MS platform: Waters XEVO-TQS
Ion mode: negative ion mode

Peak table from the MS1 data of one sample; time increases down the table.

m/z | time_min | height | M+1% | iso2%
283.404 | 0.17 | 1.1e6 | - | -
134.518 | 0.31 | 7.2e6 | - | -
134.838 | 0.31 | 6.9e6 | - | -
141.114 | 0.31 | 6.0e6 | - | -
134.646 | 0.31 | 5.3e6 | - | -
140.922 | 0.31 | 5.0e6 | - | -
140.986 | 0.31 | 4.5e6 | - | -
134.710 | 0.31 | 4.4e6 | - | -
135.031 | 0.31 | 4.1e6 | - | -
132.853 | 0.31 | 4.1e6 | - | -
134.582 | 0.31 | 4.0e6 | - | -
169.100 | 0.31 | 3.9e6 | - | -
140.602 | 0.31 | 3.9e6 | - | -
132.981 | 0.31 | 3.6e6 | - | -
132.725 | 0.31 | 3.6e6 | - | -
132.533 | 0.31 | 3.4e6 | - | -
132.661 | 0.31 | 3.3e6 | - | -
169.036 | 0.31 | 3.2e6 | - | -
168.972 | 0.31 | 3.1e6 | - | -
169.292 | 0.31 | 2.9e6 | - | -
136.952 | 0.31 | 2.8e6 | - | -
170.829 | 0.31 | 2.7e6 | - | -
136.504 | 0.31 | 2.3e6 | - | -
136.696 | 0.31 | 2.0e6 | - | -
137.080 | 0.31 | 1.8e6 | - | -
224.813 | 0.31 | 1.4e6 | - | -
174.607 | 0.31 | 1.3e6 | - | -
168.844 | 0.34 | 1.9e6 | - | -
232.497 | 0.34 | 1.1e6 | - | -
213.158 | 0.34 | 9.2e5 | - | -
182.612 | 0.34 | 7.4e5 | - | -
59.459 | 0.37 | 2.8e6 | - | -
168.716 | 0.37 | 2.7e6 | - | -
61.893 | 0.37 | 1.5e6 | - | -
118.636 | 0.37 | 1.0e6 | - | -
157.189 | 0.37 | 1.0e6 | - | -
62.213 | 0.37 | 1.0e6 | - | -
299.028 | 0.37 | 6.1e5 | - | -
59.395 | 0.41 | 7.7e6 | - | -
58.370 | 0.41 | 6.4e6 | - | -
